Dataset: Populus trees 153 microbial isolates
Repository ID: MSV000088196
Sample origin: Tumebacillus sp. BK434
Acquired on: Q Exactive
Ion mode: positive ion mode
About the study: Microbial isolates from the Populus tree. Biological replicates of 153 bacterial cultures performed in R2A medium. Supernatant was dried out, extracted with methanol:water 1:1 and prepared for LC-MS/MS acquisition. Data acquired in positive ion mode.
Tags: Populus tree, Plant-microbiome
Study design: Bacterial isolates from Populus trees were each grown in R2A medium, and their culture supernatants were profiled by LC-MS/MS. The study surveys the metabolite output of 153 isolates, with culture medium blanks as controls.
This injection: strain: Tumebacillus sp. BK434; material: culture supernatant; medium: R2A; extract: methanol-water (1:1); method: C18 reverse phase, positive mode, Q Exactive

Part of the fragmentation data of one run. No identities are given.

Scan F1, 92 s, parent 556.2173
198.0583 111
216.1054 98
234.0795 143
311.1423 306
323.1422 50
339.1375 146
341.1527 103
359.1631 72
377.1379 62
472.1749 999
473.1780 205
502.1857 108

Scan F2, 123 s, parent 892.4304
442.2405 377
443.2437 49
766.4208 66
767.4062 44
784.4308 999
785.4329 297

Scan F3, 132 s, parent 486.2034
132.1018 41
166.0532 999
185.1647 274
197.1283 79
213.1597 215
243.1339 111
261.0903 55
265.1216 128
275.1058 42
293.1623 270
321.1574 72
378.2056 216

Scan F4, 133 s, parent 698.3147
122.0600 92
186.0872 47
204.0979 110
218.1175 44
247.1076 83
275.1025 96
303.1337 144
318.1812 85
329.1495 999
330.1529 120
489.1979 53
532.2391 50

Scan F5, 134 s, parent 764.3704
442.2409 617
443.2439 84
638.3624 81
656.3727 999
657.3757 230

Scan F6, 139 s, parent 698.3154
122.0600 85
186.0875 50
204.0981 126
218.1178 45
247.1077 77
275.1027 94
303.1339 138
318.1816 81
329.1496 999
330.1532 124
470.2386 40
489.1981 52
532.2387 44

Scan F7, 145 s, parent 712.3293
104.0528 45
122.0600 106
174.1237 46
183.1128 46
218.1133 105
229.1184 62
261.0905 119
261.1231 89
289.1182 118
303.1339 164
309.1210 113
318.1813 78
329.1496 999
330.1529 107
337.1158 275
484.2542 41
546.2543 45

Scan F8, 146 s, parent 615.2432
136.0756 74
185.0558 62
185.1649 85
203.0660 82
213.1597 111
231.0975 197
259.0750 77
275.1060 60
277.0850 123
278.1135 118
293.1624 78
295.0958 999
296.0995 65
321.1576 148
360.1950 258
394.1640 52
443.2505 105
507.2482 67

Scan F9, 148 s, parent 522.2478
116.0706 203
162.0761 101
210.0583 214
216.0689 74
234.0795 787
240.0689 155
252.0900 362
258.0795 184
295.1477 360
323.1424 999
324.1458 123
343.1686 557
344.1721 73
353.1529 163
371.1635 546
438.2056 798
439.2087 148
486.2254 227

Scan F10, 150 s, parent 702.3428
215.1391 93
282.1199 44
299.1464 74
317.1571 70
393.1517 43
411.1623 154
428.1890 195
527.2568 61
545.2679 167
630.3574 89
640.3416 94
658.3521 999
659.3550 231

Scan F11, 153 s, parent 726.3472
122.0600 112
143.1178 45
172.0604 50
188.1393 46
205.0973 87
218.1177 44
232.1292 110
275.1390 102
303.1339 290
318.1812 67
329.1496 999
330.1531 110
346.1764 48
517.2291 41
560.2712 41

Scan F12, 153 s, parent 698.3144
122.0600 125
204.0979 72
218.1175 49
247.1078 120
275.1025 108
303.1335 170
318.1815 84
329.1495 999
330.1529 141

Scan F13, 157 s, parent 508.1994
110.0712 83
120.0807 46
136.0756 42
166.0612 93
223.1553 80
234.1238 168
251.1503 999
252.1539 65
287.1172 216
297.1015 61
365.1646 52
382.1908 197
400.2015 768
401.2046 64

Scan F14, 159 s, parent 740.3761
198.0582 100
234.0795 238
311.1426 269
339.1374 322
341.1530 358
359.1634 158
369.1479 383
387.1587 146
438.2057 999
439.2093 167
468.2166 633
469.2198 132
486.2266 153
537.2745 429
538.2766 92
567.2849 325
656.3328 232
686.3429 167

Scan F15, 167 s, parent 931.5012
370.2568 57
425.2148 113
442.2410 999
443.2446 126
914.4773 91
931.4994 807

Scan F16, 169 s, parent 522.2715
150.0549 731
180.0655 768
201.1231 311
235.1440 678
245.1862 328
263.1390 876
279.1341 655
293.1494 404
306.1448 634
307.1287 999
337.1389 276
371.1613 270
394.2333 300
420.2135 286
438.2010 333
438.2275 749
477.2817 557
486.2227 382

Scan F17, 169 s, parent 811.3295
104.0528 127
118.0862 93
183.1127 129
201.1232 74
211.1077 71
215.1391 510
229.1183 167
261.0903 335
291.1104 51
309.1209 349
319.1054 56
326.1711 50
337.1158 999
338.1196 66
342.1483 91
392.1584 56
468.1565 227
489.2024 50

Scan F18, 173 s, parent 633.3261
120.0807 267
191.1179 92
219.1129 120
229.1548 999
230.1584 74
334.1398 410
377.1819 74
590.3300 52

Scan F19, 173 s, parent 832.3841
101.0710 115
200.1392 116
201.1230 104
211.1077 110
221.0921 597
229.1185 203
238.1186 168
250.1185 123
278.1136 925
293.1118 127
295.1402 663
406.1721 999
407.1759 115
423.1986 826
460.2196 168
477.2455 112
505.2385 170
522.2677 247

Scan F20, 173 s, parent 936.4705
120.0807 86
167.0812 167
183.1132 76
185.0919 255
219.1340 169
254.1496 83
263.1020 138
266.1499 311
270.1082 129
284.1604 405
362.1700 72
369.1766 183
403.2187 999
404.2213 82
417.1769 320
453.1625 73
471.2261 85
516.2438 140

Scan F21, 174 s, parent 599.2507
104.0528 182
148.0604 166
185.1648 558
194.0940 76
212.1046 54
213.1597 682
214.1632 50
261.0905 51
279.1009 682
280.1044 42
293.1624 981
294.1658 70
299.1789 57
321.1574 999
322.1609 82

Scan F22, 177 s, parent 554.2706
198.0584 77
221.0922 484
234.0796 181
238.1185 77
242.1498 175
243.1342 134
278.1136 256
295.1405 153
311.1425 338
339.1376 222
341.1529 138
359.1637 111
375.1951 71
423.1990 81
470.2322 999
471.2358 156
500.2425 152
536.2849 69

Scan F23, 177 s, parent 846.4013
183.1127 125
200.1392 149
211.1078 152
221.0922 575
228.1344 173
229.1185 154
238.1188 158
264.1344 351
281.1610 308
292.1293 999
293.1132 221
309.1559 748
339.1666 130
357.1772 158
420.1877 565
437.2144 490
520.2390 169
536.2831 95

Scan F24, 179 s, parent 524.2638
128.1070 449
150.0584 113
185.1649 292
198.1125 89
209.1649 61
213.1598 230
227.1755 999
228.1790 77
230.1388 50
237.1598 89
249.1268 166
255.1704 449
256.1739 45
263.1755 109
291.1705 57
293.1861 66
311.1965 244
440.2215 40

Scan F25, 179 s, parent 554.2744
198.0582 89
216.1054 60
221.0922 50
225.1599 42
234.0795 165
311.1423 300
323.1425 58
339.1374 198
341.1529 138
359.1636 95
369.1478 61
375.1952 60
470.2320 999
471.2353 170
482.2315 47
500.2426 180

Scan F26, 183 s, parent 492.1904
172.0402 99
253.1522 50
338.1873 105
366.1823 98
384.1928 999
385.1959 121

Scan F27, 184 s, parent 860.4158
101.0709 187
200.1028 171
221.0920 521
235.1081 456
238.1186 168
243.1341 250
264.1343 442
281.1609 318
292.1294 899
293.1133 295
293.1621 200
306.1451 544
309.1558 919
323.1714 266
392.2218 206
420.1880 999
437.2146 617
451.2304 172

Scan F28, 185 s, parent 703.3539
122.0600 83
196.0607 102
201.1238 111
229.1187 133
237.0872 76
255.0976 364
267.0973 89
298.1395 133
308.1239 130
326.1347 441
396.1413 99
409.1725 128
437.1666 245
455.1774 999
456.1803 157
554.2459 352
555.2491 57
685.3403 140

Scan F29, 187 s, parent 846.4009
101.0710 140
221.0921 772
238.1184 177
243.1339 221
278.1136 890
292.1292 466
293.1129 219
295.1400 583
309.1557 322
384.1926 399
385.1951 119
406.1722 999
420.1873 191
423.1987 851
437.2144 363
474.2357 163
519.2562 200
536.2828 199

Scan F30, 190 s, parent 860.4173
221.0921 611
235.1078 620
242.1502 252
243.1337 277
264.1346 363
277.0934 236
281.1609 283
292.1293 999
293.1128 337
306.1448 765
309.1559 926
323.1717 466
420.1880 745
437.2146 505
451.2294 260
463.1573 415
481.1675 479
533.2709 212

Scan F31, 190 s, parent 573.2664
122.0601 999
191.0814 51
196.0716 43
219.0765 552
220.1079 53
236.1027 54
248.1030 339
264.1233 144
265.1298 130
275.1140 58
276.0980 626
277.1013 44
293.1245 546
294.1283 51
360.1951 51
397.1508 312
398.1548 49
555.2557 60

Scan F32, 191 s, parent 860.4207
214.1550 107
221.0922 197
235.1078 124
242.1500 117
243.1341 130
264.1343 518
281.1609 282
292.1292 546
293.1129 137
306.1448 125
309.1557 817
392.1929 162
420.1878 999
421.1906 122
437.2142 464
463.1572 135
481.1682 135
488.2507 116

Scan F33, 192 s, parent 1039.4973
442.2408 492
443.2437 47
913.4888 53
914.4786 43
931.4995 999
932.5021 314

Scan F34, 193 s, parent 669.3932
328.1616 68
410.2035 51
427.2299 41
512.3190 57
540.3140 166
558.3247 999
559.3276 156
669.3930 408

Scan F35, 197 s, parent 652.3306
219.0770 104
229.1547 203
231.1705 94
248.1030 166
276.0979 456
293.1247 133
308.0882 183
359.1352 419
377.1456 761
378.1475 81
405.1407 999
406.1429 105
422.1671 812
423.1712 92
458.2035 458
459.2065 73
476.2143 133
521.2361 93

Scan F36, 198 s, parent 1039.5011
442.2409 449
443.2440 59
913.4872 70
914.4827 44
931.4995 999
932.5013 331

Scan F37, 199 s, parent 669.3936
122.0600 98
264.1231 57
328.1617 77
410.2032 45
512.3202 43
540.3139 163
558.3248 999
559.3278 160
669.3936 400

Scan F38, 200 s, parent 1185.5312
213.0873 480
342.1295 591
359.1560 164
362.1345 106
380.1465 98
408.1420 110
475.2201 90
477.1987 166
505.1935 468
602.2094 124
620.2206 999
647.3022 123
677.2411 91
703.2562 342
721.2659 178
816.3403 111
873.3597 138
891.3717 93

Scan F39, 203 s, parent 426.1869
226.1074 43
251.1390 999
252.1425 101
279.1339 105

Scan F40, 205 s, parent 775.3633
122.0600 287
193.0608 327
210.0874 133
221.1283 135
222.0874 83
250.0822 595
264.1231 226
267.1088 245
351.1300 154
378.1411 183
379.1248 999
380.1279 111
396.1513 698
432.1875 194
450.1967 93
477.2093 149
478.1899 86
495.2197 133

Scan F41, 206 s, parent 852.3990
196.0605 63
255.0976 226
264.1232 86
267.0975 80
298.1400 68
308.1240 56
326.1346 333
396.1404 62
409.1717 95
437.1665 215
455.1772 999
456.1805 121
508.2400 53
526.2509 65
536.2351 57
553.2629 46
554.2457 410
555.2499 69

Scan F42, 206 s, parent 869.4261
255.0975 191
264.1232 93
267.0976 62
298.1399 66
308.1241 50
326.1348 341
396.1401 71
409.1722 69
437.1669 234
455.1774 999
456.1806 120
508.2406 76
526.2508 82
536.2361 65
553.2612 50
554.2458 599
555.2488 104
834.3864 79

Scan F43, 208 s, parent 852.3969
122.0599 62
196.0604 50
255.0976 251
264.1232 99
267.0979 55
298.1401 88
308.1241 78
326.1347 314
396.1398 60
409.1714 91
437.1669 208
455.1772 999
456.1805 112
508.2401 67
526.2505 62
554.2458 410
555.2506 61
660.2747 66

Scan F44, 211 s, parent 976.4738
299.1457 49
317.1566 51
411.1623 99
428.1894 185
510.2298 105
527.2585 82
612.3467 91
640.3416 254
658.3521 43
707.4204 56
723.4146 73
734.3864 41
751.4097 484
752.4116 90
904.4898 64
914.4718 82
932.4836 999
933.4866 317

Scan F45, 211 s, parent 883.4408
122.0600 86
210.0759 55
264.1229 101
269.1133 258
281.1130 58
322.1401 57
340.1504 454
423.1875 98
451.1824 224
469.1930 999
470.1964 143
522.2560 67
540.2664 68
550.2513 70
567.2781 56
568.2613 534
569.2654 89
848.4031 84

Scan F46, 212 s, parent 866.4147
122.0600 62
210.0759 74
251.1027 67
264.1230 105
269.1131 343
281.1134 64
322.1398 84
340.1503 412
423.1871 115
451.1823 208
469.1929 999
470.1960 152
522.2554 61
540.2662 59
568.2610 360
569.2645 59
661.2784 183
662.2805 94

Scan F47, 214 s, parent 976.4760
293.1489 55
428.1894 159
469.1947 48
510.2302 105
527.2557 58
568.2607 43
612.3476 83
640.3401 129
723.4115 55
751.4100 393
752.4101 56
904.4857 54
914.4716 52
932.4833 999
933.4858 202

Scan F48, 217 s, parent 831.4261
185.1649 65
213.1598 67
215.1391 178
221.0921 401
238.1187 172
243.1341 379
264.1343 121
281.1608 222
292.1292 999
293.1133 211
293.1323 86
309.1558 646
363.2027 52
390.2139 69
391.1975 343
408.2243 590
409.2277 74
503.2980 61

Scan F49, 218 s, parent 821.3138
104.0528 136
160.0428 229
205.0972 157
231.0613 436
244.0928 699
257.0590 188
275.0696 846
341.1095 211
344.0910 194
359.1199 205
362.1017 199
372.0860 278
389.1127 286
390.0965 999
407.1232 356
482.1344 298
500.1448 851
518.1546 154

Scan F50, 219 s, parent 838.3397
160.0427 139
231.0613 264
244.0929 568
275.0697 553
304.1656 110
341.1094 170
344.0914 158
359.1199 191
362.1017 156
372.0858 197
389.1130 182
390.0966 999
391.1000 106
407.1233 348
482.1345 230
500.1447 729
518.1550 369
617.2240 153

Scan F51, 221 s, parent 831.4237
215.1391 131
221.0918 129
236.1393 70
243.1341 310
264.1342 129
279.1455 75
281.1609 257
292.1293 409
293.1131 143
307.1401 120
309.1558 999
310.1590 80
363.2028 189
380.2294 84
391.1977 325
406.2083 84
408.2242 506
409.2277 62

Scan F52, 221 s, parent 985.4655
122.0600 73
208.1332 90
225.1600 104
277.0932 201
293.1496 156
334.1144 80
463.1571 549
481.1679 999
482.1707 134
516.2201 83
534.2297 107
552.2419 125
562.2255 276
580.2364 686
581.2406 99
675.3093 118
693.3215 100
804.3862 79

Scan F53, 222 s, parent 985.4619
122.0601 68
208.1332 88
225.1601 98
277.0935 111
293.1498 143
415.1466 68
463.1573 514
464.1604 68
481.1679 999
482.1700 129
534.2305 82
552.2409 123
562.2260 239
580.2366 643
581.2383 76
675.3088 79
693.3200 81
804.3876 74

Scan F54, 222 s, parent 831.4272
215.1391 103
221.0921 99
229.1186 99
243.1341 300
264.1345 113
279.1458 134
281.1609 235
292.1292 309
293.1132 163
307.1403 155
309.1558 999
310.1596 96
323.1722 71
363.2026 188
380.2284 76
391.1976 285
406.2096 107
408.2242 434

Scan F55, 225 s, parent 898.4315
122.0601 475
219.0763 74
276.0981 165
293.1497 353
325.1506 142
326.1349 335
344.1444 109
405.1413 140
422.1674 272
430.1740 113
475.1836 301
476.1782 333
493.2045 999
494.2069 143
560.2759 80
588.2670 340
606.2896 115
717.3554 108

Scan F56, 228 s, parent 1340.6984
486.2666 215
612.3351 483
613.3387 80
750.4147 590
751.4171 115
876.4830 999
877.4834 169
912.5145 727
913.5167 160
996.5338 94
1032.5508 203
1077.5945 59
1159.6354 93
1176.6614 909
1177.6683 300
1260.6761 135
1296.7036 182
1297.7029 128

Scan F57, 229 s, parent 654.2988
249.0870 95
267.0977 999
268.1014 66
295.0927 163
424.1352 263
523.2035 48

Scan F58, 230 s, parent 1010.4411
110.0713 116
234.1239 101
251.1503 481
269.1068 107
279.1340 211
374.1746 85
382.1909 313
398.1496 76
426.1444 107
493.2230 97
511.2332 648
512.2365 83
539.2283 66
596.3224 310
606.3066 71
624.3175 999
625.3203 172
902.4441 96

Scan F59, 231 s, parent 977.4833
225.1598 119
255.0975 132
293.1496 171
326.1348 271
437.1664 206
455.1772 952
456.1810 104
473.1875 101
508.2389 117
526.2505 109
536.2354 131
554.2459 999
555.2485 155
572.2563 248
621.3264 75
649.3199 88
667.3295 517
668.3336 84

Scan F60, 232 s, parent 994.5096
225.1599 120
255.0975 90
293.1495 204
326.1346 214
437.1668 136
455.1772 785
473.1884 87
526.2512 92
536.2351 142
554.2457 999
555.2483 126
572.2563 291
649.3185 110
667.3297 782
668.3332 152
685.3406 86
778.3987 130
796.4076 179

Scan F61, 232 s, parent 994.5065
225.1598 124
255.0976 91
293.1494 223
326.1346 265
437.1670 131
455.1771 809
456.1792 82
526.2501 102
536.2350 154
554.2456 999
555.2493 148
572.2561 275
649.3187 112
667.3296 782
668.3318 147
685.3395 125
778.3977 137
796.4082 194

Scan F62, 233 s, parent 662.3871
229.1548 86
234.1237 445
249.1710 282
277.1660 999
278.1696 85
342.2388 64
362.2552 54
390.2500 333
391.2537 47

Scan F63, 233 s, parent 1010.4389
110.0712 119
234.1236 96
251.1503 491
269.1066 105
279.1340 224
374.1743 91
382.1909 329
426.1448 110
471.1721 72
493.2225 112
511.2333 644
512.2365 91
570.2410 93
596.3230 289
606.3059 70
624.3177 999
625.3200 165
902.4431 140

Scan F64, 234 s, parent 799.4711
183.1492 451
185.1649 141
212.1029 234
213.1599 246
263.1391 999
297.1921 327
308.1602 213
325.1872 693
327.2027 689
339.1665 341
395.2660 153
407.2290 207
424.2556 547
438.2718 135
509.3450 319
520.3134 163
527.2841 129
537.3397 127

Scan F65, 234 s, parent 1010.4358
251.1503 590
269.1066 142
279.1346 254
342.1298 112
374.1755 172
382.1912 328
426.1434 128
469.1925 127
471.1724 151
493.2233 154
511.2334 581
569.2635 137
570.2414 141
596.3234 303
624.3176 999
625.3208 217
682.3474 120
902.4415 131

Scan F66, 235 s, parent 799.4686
183.1493 505
185.1650 174
211.1438 182
212.1030 313
213.1599 362
263.1391 999
297.1923 344
308.1601 206
325.1870 771
327.2027 863
339.1664 372
395.2656 161
396.2615 118
407.2289 240
424.2553 642
509.3444 274
520.3119 210
537.3394 137

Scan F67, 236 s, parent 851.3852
110.0713 95
166.0612 82
207.1241 332
215.1392 233
235.1190 999
236.1226 65
352.1984 80
362.1825 151
387.1816 82
431.2402 65
449.2508 630
450.2539 91
501.2608 156
529.2559 597
530.2581 101
743.3878 969
744.3907 265
851.3910 151

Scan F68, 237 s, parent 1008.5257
225.1598 121
269.1133 144
293.1496 244
340.1505 372
358.1612 112
451.1828 145
469.1932 826
470.1965 103
550.2513 117
568.2615 999
569.2645 160
586.2723 252
635.3405 88
663.3354 109
681.3458 772
682.3486 170
792.4144 138
810.4243 159

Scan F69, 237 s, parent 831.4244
185.1649 64
213.1595 57
215.1391 150
221.0921 377
238.1187 144
243.1340 362
264.1342 109
279.1452 74
281.1609 246
292.1292 999
293.1132 233
293.1323 94
307.1401 96
309.1560 469
391.1975 365
392.2006 56
408.2243 505
409.2280 65

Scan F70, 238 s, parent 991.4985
225.1596 103
269.1134 239
293.1495 199
340.1504 397
358.1610 98
451.1827 181
469.1931 999
470.1956 111
487.2044 87
522.2554 81
540.2661 91
550.2507 113
568.2615 909
569.2647 140
586.2719 199
663.3326 69
681.3456 548
682.3483 95

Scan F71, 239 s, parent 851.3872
110.0712 74
166.0612 74
207.1241 272
215.1391 234
235.1190 999
236.1222 63
295.1440 68
352.1975 53
362.1824 133
387.1818 102
449.2508 586
450.2543 100
501.2613 198
529.2557 572
530.2589 101
743.3878 867
744.3904 296
851.3923 122

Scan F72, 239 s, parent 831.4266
185.1647 60
213.1597 55
215.1392 141
221.0923 348
238.1185 123
243.1340 325
264.1344 147
281.1610 251
292.1292 999
293.1130 222
293.1320 55
309.1559 490
390.2134 66
391.1977 376
408.2244 539
409.2276 82
504.2815 55
813.4138 56

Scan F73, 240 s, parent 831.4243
213.1598 83
215.1393 184
221.0922 425
238.1185 138
243.1341 427
264.1345 183
281.1610 321
292.1292 999
293.1131 217
293.1321 74
309.1558 637
310.1587 61
363.2027 88
390.2139 65
391.1978 410
408.2242 704
409.2276 85
504.2820 50

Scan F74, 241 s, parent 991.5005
225.1599 103
269.1134 225
293.1493 234
340.1507 487
358.1607 108
451.1820 212
469.1930 999
470.1972 119
487.2036 100
540.2659 83
550.2495 111
568.2615 966
569.2653 140
586.2729 189
663.3325 86
681.3457 555
682.3483 107
810.4234 86
